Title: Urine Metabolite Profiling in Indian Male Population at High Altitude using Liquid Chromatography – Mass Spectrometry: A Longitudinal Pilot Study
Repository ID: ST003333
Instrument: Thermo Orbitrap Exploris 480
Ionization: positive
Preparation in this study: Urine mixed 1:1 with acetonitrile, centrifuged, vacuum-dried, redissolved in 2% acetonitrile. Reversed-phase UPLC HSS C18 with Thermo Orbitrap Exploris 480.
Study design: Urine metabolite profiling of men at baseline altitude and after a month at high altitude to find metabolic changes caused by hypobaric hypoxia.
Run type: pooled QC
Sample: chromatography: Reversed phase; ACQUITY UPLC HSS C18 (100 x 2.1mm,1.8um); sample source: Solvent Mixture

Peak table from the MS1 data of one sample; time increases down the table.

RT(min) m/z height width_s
3.31 140.071 1.2e7 8
3.31 364.124 6.9e6 8
3.31 189.076 5.4e6 8
3.31 171.065 4.4e6 8
3.31 278.070 3.5e6 9
3.31 266.106 3.2e6 9
3.33 269.059 3.4e6 13
3.33 182.079 2.6e6 9
3.33 162.022 2.5e6 22
3.35 231.134 1.5e7 10
3.35 178.090 1.1e7 9
3.35 114.091 6.4e6 6
3.35 142.086 5.4e6 10
3.36 130.050 8.3e6 34
3.36 110.060 4.9e6 5
3.38 288.145 3.9e6 8
3.38 267.134 2.2e6 7
3.40 222.080 1.0e7 6
3.40 762.175 4.9e6 12
3.40 1010.222 2.3e6 12
3.41 110.060 6.5e6 10
3.41 354.130 6.1e6 17
3.41 266.081 2.1e6 13
3.43 221.092 1.5e7 8
3.43 745.148 2.2e6 12
3.44 292.060 1.2e7 15
3.44 212.103 1.0e7 16
3.44 237.087 4.8e6 6
3.46 274.165 1.4e7 6
3.46 234.024 6.6e6 17
3.46 169.036 4.6e6 7
3.46 301.078 3.0e6 6
3.46 532.099 2.9e6 7
3.48 249.054 9.5e6 16
3.48 372.177 4.1e6 6
3.48 375.224 3.3e6 7
3.48 606.245 2.1e6 5
3.49 254.010 7.8e6 18
3.49 247.075 3.2e6 9
3.51 396.151 4.9e6 8
3.53 112.051 7.8e6 4
3.54 269.114 2.9e6 5
3.54 517.124 2.8e6 6
3.54 263.139 2.4e6 7
3.57 287.088 2.2e6 7
3.59 230.139 6.4e6 6
3.59 276.018 3.3e6 11
3.59 177.139 2.7e6 5
3.61 261.145 6.1e6 7
3.61 262.165 5.1e6 6
3.61 384.188 4.0e6 5
3.61 293.150 2.6e6 5
3.61 127.076 2.1e6 11
3.62 243.171 3.9e6 6
3.62 374.139 2.1e6 6
3.64 121.072 1.4e7 5
3.64 274.165 7.6e6 6
3.64 104.071 5.9e6 8
3.64 157.072 2.1e6 9
3.65 251.078 1.9e7 6
3.65 221.092 1.4e7 5
3.65 137.046 1.4e7 6
3.65 209.092 8.3e6 7
3.65 145.086 5.5e6 9
3.65 477.174 3.8e6 5
3.65 288.145 3.7e6 8
3.65 320.182 2.6e6 6
3.65 639.220 2.4e6 4
3.65 164.038 2.2e6 9
3.65 378.167 2.2e6 8
3.65 361.118 2.1e6 8
3.67 453.199 1.2e7 6
3.67 234.097 6.1e6 3
3.67 249.085 2.6e6 7
3.67 244.130 2.4e6 6
3.69 238.071 6.9e6 6
3.69 628.944 3.7e6 4
3.69 277.080 3.1e6 6
3.69 481.194 2.5e6 5
3.69 237.087 2.4e6 6
3.69 109.029 2.4e6 8
3.69 125.107 2.1e6 6
3.69 268.104 2.0e6 5
3.70 276.181 6.2e6 5
3.70 375.224 4.2e6 5
3.70 452.177 3.5e6 8
3.70 460.193 2.3e6 4
3.72 218.139 9.5e6 9
3.72 216.087 9.2e6 6
3.72 198.076 8.2e6 6
3.72 200.128 7.9e6 9
3.72 129.055 4.0e6 7
3.72 305.087 3.9e6 7
3.72 170.118 2.4e6 9
3.74 202.108 7.3e6 6
3.74 207.051 5.6e6 6
3.74 242.100 4.7e6 6
3.74 184.097 3.5e6 6
3.74 161.092 3.0e6 4
3.74 143.053 2.2e6 6
3.74 256.079 2.0e6 5
3.75 118.086 8.2e6 9
3.75 311.124 5.0e6 6
3.75 183.113 2.6e6 8
3.75 115.087 2.1e6 8
3.75 259.075 2.0e6 5
3.77 130.050 1.3e7 12
3.77 110.060 1.2e7 7
3.77 303.096 8.0e6 6
3.77 194.104 7.9e6 4
3.77 264.087 6.8e6 5
3.77 146.081 4.1e6 91
3.77 265.074 3.7e6 7
3.77 546.585 3.2e6 4
3.77 129.066 2.8e6 8
3.77 561.220 2.3e6 5
3.78 531.183 1.3e7 6
3.78 263.103 5.2e6 7
3.78 394.173 3.1e6 6
3.78 107.049 2.7e6 7
3.78 327.143 2.3e6 4
3.78 583.202 2.1e6 5
3.80 197.067 7.3e6 4
3.80 470.178 4.6e6 6
3.80 196.097 3.9e6 6
3.80 256.118 3.4e6 6
3.80 527.236 2.6e6 5
3.80 141.139 2.5e6 5
3.80 334.187 2.5e6 10
3.80 812.870 2.3e6 5
3.80 542.249 2.2e6 5
3.82 247.129 1.9e7 6
3.82 331.096 8.0e6 5
3.82 438.188 5.3e6 5
3.82 362.109 4.1e6 7
3.82 155.082 3.6e6 6
3.82 253.119 3.2e6 4
3.82 195.123 2.8e6 4
3.82 580.263 2.0e6 5
3.83 121.028 2.0e7 3
3.83 295.086 1.1e7 5
3.83 170.081 3.0e6 6
3.83 279.098 2.6e6 5
3.83 460.098 2.4e6 5
3.83 301.103 2.2e6 5
3.83 183.077 2.1e6 10
3.85 152.107 4.3e6 5
3.85 389.202 4.1e6 4
3.85 236.095 3.8e6 5
3.85 322.169 2.7e6 6
3.85 222.113 2.7e6 5
3.86 184.061 1.1e7 4
3.86 496.167 4.6e6 4
3.86 231.084 3.7e6 8
3.86 254.160 3.2e6 4
3.86 718.283 3.0e6 4
3.86 209.102 3.0e6 5
3.86 610.284 2.4e6 7
3.88 558.253 7.3e6 5
3.88 182.081 5.6e6 3
3.88 696.318 5.4e6 4
3.88 312.102 5.4e6 4
3.88 440.214 3.4e6 13
3.88 855.724 2.0e6 4
3.90 184.061 1.5e7 5
3.90 173.081 5.9e6 6
3.90 423.187 5.4e6 5
3.90 218.043 5.1e6 5
3.90 254.114 3.1e6 5
3.90 288.054 2.5e6 4
3.90 789.344 2.4e6 4
3.90 227.140 2.0e6 5
3.91 223.108 7.0e6 5
3.91 213.124 5.7e6 5
3.91 361.172 5.2e6 6
3.91 233.152 3.0e6 7
3.91 260.059 2.4e6 10
3.91 390.140 2.1e6 5
3.93 549.247 9.2e6 5
3.93 553.167 4.0e6 4
3.93 207.051 2.9e6 7
3.93 114.068 2.9e6 7
3.93 189.102 2.7e6 5
3.93 396.070 2.6e6 5
3.93 580.214 2.4e6 3
3.95 358.114 1.9e7 5
3.95 223.100 9.1e6 5
3.95 380.096 8.9e6 5
3.95 471.173 4.9e6 5
3.95 715.220 4.2e6 4
3.95 138.055 2.9e6 8
3.95 732.246 2.8e6 4
3.95 438.198 2.8e6 16
3.95 205.090 2.1e6 5
3.95 318.166 2.0e6 5
3.95 197.129 2.0e6 7
3.96 238.094 1.2e7 4
3.96 180.066 6.3e6 18
3.96 177.999 3.6e6 6
3.96 278.106 2.5e6 6
3.96 384.166 2.5e6 5
3.96 244.130 2.3e6 6
3.98 382.136 8.8e6 4
3.98 263.139 7.3e6 4
3.98 287.161 3.8e6 5
3.98 281.107 3.3e6 4
3.98 356.171 2.9e6 4
3.98 224.103 2.6e6 6
3.98 309.142 2.4e6 5
3.98 263.103 2.3e6 7
4.00 357.105 1.3e7 5
4.00 297.181 1.1e7 5
4.00 750.673 7.3e6 4
4.00 754.593 3.7e6 4
4.00 162.055 2.5e6 9
4.00 754.342 2.5e6 4
4.00 230.103 2.4e6 5
4.00 344.207 2.3e6 4
4.01 316.224 2.0e7 4
4.01 213.099 1.0e7 5
4.01 296.136 9.7e6 5
4.01 271.075 8.0e6 5
4.01 328.224 5.9e6 5
4.01 281.186 4.1e6 5
4.01 397.111 3.9e6 4
4.01 314.160 3.8e6 5
4.01 351.032 3.0e6 5
4.01 167.057 2.8e6 6
4.01 261.091 2.6e6 5
4.01 231.171 2.3e6 5
4.01 276.054 2.3e6 5
4.03 288.145 1.5e7 4
4.03 326.110 6.1e6 4
4.03 185.104 5.9e6 5
4.03 229.119 5.8e6 7
4.03 821.292 3.4e6 5
4.03 1155.456 2.4e6 4
4.03 621.250 2.1e6 4
4.04 129.055 9.2e6 3
4.04 456.725 6.2e6 5
4.04 361.172 4.8e6 5
4.04 376.172 4.3e6 5
4.04 187.144 4.2e6 5
4.04 241.119 2.6e6 5
4.04 432.162 2.2e6 4
4.06 223.144 1.0e7 5
4.06 313.128 1.0e7 4
4.06 447.217 3.7e6 4
4.06 310.092 3.5e6 7
4.06 285.127 3.3e6 6
4.06 334.113 2.9e6 5
4.06 198.113 2.6e6 5
4.06 1106.480 2.4e6 4
4.08 332.171 5.4e6 5
4.08 425.190 5.3e6 4
4.08 201.124 4.6e6 7
4.08 1141.998 4.0e6 4
4.08 181.085 3.7e6 5
4.08 267.123 2.2e6 4
4.09 533.239 2.0e7 4
4.09 255.134 1.8e7 5
4.09 605.219 1.7e7 5
4.09 183.065 8.3e6 4
4.09 551.209 8.0e6 5
4.09 238.108 5.4e6 5
4.09 243.134 3.8e6 5
4.09 432.171 2.9e6 5
4.09 191.082 2.1e6 6
4.11 165.055 8.8e6 4
4.11 327.069 7.5e6 6
4.11 412.166 5.0e6 5
4.11 482.170 5.0e6 4
4.11 381.080 4.7e6 5
4.11 359.098 4.7e6 6
4.12 173.081 7.1e6 4
4.12 174.022 6.5e6 6
4.12 155.070 6.2e6 5
4.12 742.205 4.9e6 4
4.12 156.012 4.6e6 5
4.12 101.060 4.0e6 5
4.12 137.060 3.2e6 6
4.12 693.983 2.4e6 5
4.12 283.166 2.1e6 4
4.12 304.166 2.0e6 6
4.14 334.186 1.3e7 4
4.14 115.075 7.3e6 6
4.14 160.097 6.4e6 5
4.14 200.038 5.0e6 5
4.14 253.130 4.2e6 5
4.14 162.022 4.1e6 6
4.14 329.081 3.5e6 5
4.14 385.113 2.2e6 4
4.16 224.128 1.1e7 5
4.16 273.145 3.2e6 6
4.16 397.198 3.2e6 7
4.16 171.065 3.0e6 5
4.16 263.103 2.9e6 4
4.16 268.166 2.5e6 4
4.17 209.092 1.8e7 3
4.17 362.156 1.1e7 5
4.17 151.123 6.2e6 5
4.17 225.135 5.8e6 5
4.17 292.085 4.7e6 4
4.17 230.187 3.6e6 10
4.17 618.784 3.3e6 5
4.17 324.119 2.6e6 7
4.19 190.108 7.3e6 5
4.19 391.232 6.0e6 5
4.19 346.223 4.8e6 4
4.19 334.161 4.7e6 5
4.19 172.097 4.4e6 9
4.19 197.081 4.2e6 6
4.19 459.173 4.0e6 4
4.19 179.071 3.7e6 6
4.19 256.075 3.7e6 4
4.19 298.188 2.6e6 6
4.19 223.085 2.4e6 6
4.19 322.071 2.3e6 6
4.19 344.146 2.1e6 5
4.19 307.092 2.0e6 6
4.21 158.081 1.5e7 6
4.21 196.061 1.1e7 3
4.21 167.118 7.5e6 6
4.21 121.028 5.2e6 3
4.21 320.207 4.7e6 5
4.21 683.651 3.8e6 5
4.21 346.114 3.8e6 5
4.21 267.098 3.7e6 5
4.21 187.144 3.7e6 5
4.21 436.230 3.6e6 5
4.21 241.119 3.3e6 4
4.21 374.109 3.0e6 5
4.21 412.182 2.9e6 5
4.21 286.129 2.5e6 5
4.21 400.161 2.3e6 5
4.21 389.120 2.2e6 5
4.21 369.250 2.2e6 5
4.22 332.134 8.8e6 4
4.22 390.140 5.7e6 6
4.22 433.146 4.5e6 4
4.22 394.114 4.3e6 5
4.22 139.123 4.1e6 5
4.22 314.092 3.7e6 4
4.22 190.090 3.7e6 6
4.22 266.033 3.0e6 6
4.22 218.081 2.6e6 5
4.22 375.140 2.5e6 4
4.22 422.166 2.5e6 4
4.24 231.134 8.5e6 5
4.24 368.146 7.0e6 5
4.24 489.118 5.5e6 5
4.24 305.154 4.4e6 5
4.24 392.119 2.1e6 4
4.25 121.029 1.8e7 4
4.25 297.181 1.4e7 8
4.25 262.075 1.2e7 4
4.25 418.135 5.8e6 5
4.25 492.185 5.5e6 4
4.25 313.104 4.9e6 5
4.25 193.097 3.8e6 4
4.25 307.166 3.0e6 4
4.25 234.080 2.6e6 6
4.25 409.173 2.0e6 5
4.27 143.070 1.8e7 4
4.27 724.334 7.8e6 4
4.27 183.102 7.5e6 5
4.27 195.113 5.7e6 5
4.27 273.145 5.3e6 4
4.27 743.341 4.7e6 4
4.27 418.173 4.3e6 4
4.27 165.091 3.8e6 8
4.27 385.125 3.8e6 4
4.27 368.098 3.8e6 4
4.27 301.049 3.6e6 4
4.27 355.187 2.9e6 5
4.27 419.167 2.4e6 5
4.27 370.114 2.3e6 5
4.27 209.067 2.3e6 4
4.27 1085.998 2.3e6 3
4.27 359.134 2.1e6 6
4.29 277.119 1.2e7 6
4.29 409.209 6.8e6 4
4.29 170.081 5.2e6 5
4.29 301.086 4.6e6 4
4.29 285.145 4.4e6 5
4.29 276.181 2.6e6 5
4.29 340.224 2.2e6 6
4.29 179.074 2.1e6 6
4.29 427.245 2.0e6 13
4.30 148.112 1.4e7 5
4.30 253.119 1.2e7 4
4.30 245.150 1.2e7 5
4.30 318.192 1.2e7 4
4.30 661.803 1.1e7 6
4.30 215.092 6.0e6 5
4.30 195.065 5.7e6 5
4.30 508.230 5.1e6 5
4.30 196.097 4.0e6 4
4.30 299.124 3.9e6 5
4.30 441.224 3.9e6 5
